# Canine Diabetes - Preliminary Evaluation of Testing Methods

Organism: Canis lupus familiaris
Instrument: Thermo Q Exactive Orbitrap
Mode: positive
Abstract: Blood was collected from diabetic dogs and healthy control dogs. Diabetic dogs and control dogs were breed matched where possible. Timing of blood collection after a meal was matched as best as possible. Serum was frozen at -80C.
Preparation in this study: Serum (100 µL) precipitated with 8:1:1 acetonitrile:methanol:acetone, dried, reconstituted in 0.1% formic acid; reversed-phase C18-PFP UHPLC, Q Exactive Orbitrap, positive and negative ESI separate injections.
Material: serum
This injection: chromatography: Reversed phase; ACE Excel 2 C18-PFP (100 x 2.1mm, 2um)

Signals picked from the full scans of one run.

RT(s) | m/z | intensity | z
41 | 122.924 | 5.8e5 | -
41 | 438.727 | 5.6e5 | -
41 | 338.784 | 5.5e5 | -
41 | 418.797 | 5.5e5 | -
41 | 568.667 | 5.4e5 | -
41 | 156.877 | 5.4e5 | -
41 | 406.771 | 5.3e5 | -
41 | 644.686 | 5.2e5 | -
41 | 506.714 | 5.1e5 | -
41 | 574.701 | 4.2e5 | -
41 | 328.801 | 3.8e5 | -
41 | 476.756 | 3.7e5 | -
41 | 694.613 | 3.1e5 | -
41 | 444.718 | 3.1e5 | -
41 | 512.705 | 2.9e5 | -
41 | 570.664 | 2.9e5 | -
41 | 564.673 | 2.7e5 | -
41 | 522.734 | 2.7e5 | -
41 | 692.617 | 2.6e5 | -
41 | 79.990 | 2.4e5 | -
41 | 544.743 | 2.3e5 | -
41 | 526.684 | 2.3e5 | -
41 | 302.880 | 2.2e5 | -
41 | 764.598 | 2.2e5 | -
41 | 464.776 | 2.0e5 | -
41 | 706.639 | 2.0e5 | -
41 | 652.627 | 1.9e5 | -
41 | 594.670 | 1.9e5 | -
41 | 632.660 | 1.8e5 | -
41 | 290.854 | 1.1e6 | -
41 | 348.813 | 8.9e5 | -
41 | 292.851 | 8.4e5 | -
41 | 340.781 | 8.2e5 | -
41 | 408.768 | 7.8e5 | -
41 | 268.027 | 7.4e5 | -
41 | 114.893 | 6.0e5 | -
41 | 360.838 | 5.9e5 | -
41 | 416.800 | 5.5e5 | -
41 | 398.739 | 5.1e5 | -
41 | 336.014 | 4.8e5 | -
41 | 466.727 | 4.2e5 | -
41 | 386.759 | 4.0e5 | -
41 | 352.807 | 3.7e5 | -
41 | 205.092 | 3.7e5 | -
41 | 396.788 | 3.4e5 | -
41 | 248.870 | 3.3e5 | -
41 | 135.977 | 3.0e5 | -
41 | 534.715 | 2.9e5 | -
41 | 474.758 | 2.6e5 | -
41 | 484.787 | 2.6e5 | -
41 | 238.841 | 2.5e5 | -
41 | 270.843 | 2.5e5 | -
41 | 464.730 | 2.5e5 | -
41 | 524.686 | 2.5e5 | -
41 | 602.701 | 2.4e5 | -
41 | 166.906 | 2.3e5 | -
41 | 536.711 | 2.2e5 | -
41 | 285.987 | 2.2e5 | -
41 | 638.650 | 2.1e5 | -
41 | 592.674 | 2.1e5 | -
41 | 486.784 | 2.0e5 | -
41 | 240.838 | 2.0e5 | -
41 | 355.056 | 8.9e5 | -
41 | 255.977 | 7.0e5 | -
41 | 265.087 | 6.1e5 | -
41 | 183.110 | 4.4e5 | -
41 | 237.054 | 3.4e5 | -
41 | 165.987 | 3.0e5 | -
41 | 245.949 | 1.9e5 | -
42 | 179.090 | 1.2e6 | -
42 | 211.141 | 8.7e5 | -
42 | 185.959 | 5.4e5 | -
42 | 498.683 | 4.9e5 | -
42 | 152.068 | 3.9e5 | -
42 | 138.052 | 3.2e5 | -
42 | 180.074 | 3.2e5 | -
42 | 458.696 | 2.2e5 | -
42 | 142.900 | 1.3e6 | -
42 | 225.034 | 1.2e6 | -
42 | 214.836 | 9.6e5 | -
42 | 212.839 | 9.0e5 | -
42 | 154.880 | 7.4e5 | -
42 | 271.039 | 4.7e5 | -
42 | 328.755 | 4.3e5 | -
42 | 558.638 | 3.8e5 | -
42 | 216.833 | 3.1e5 | -
42 | 556.641 | 2.8e5 | -
42 | 112.037 | 2.7e5 | -
42 | 560.635 | 2.4e5 | -
42 | 76.039 | 1.3e6 | -
42 | 270.797 | 1.2e6 | -
42 | 490.651 | 1.1e6 | -
42 | 434.690 | 1.0e6 | -
42 | 488.654 | 9.5e5 | -
42 | 116.070 | 9.3e5 | -
42 | 274.791 | 9.3e5 | -
42 | 260.814 | 9.3e5 | -
42 | 376.731 | 8.6e5 | -
42 | 428.698 | 7.8e5 | -
42 | 388.710 | 7.6e5 | -
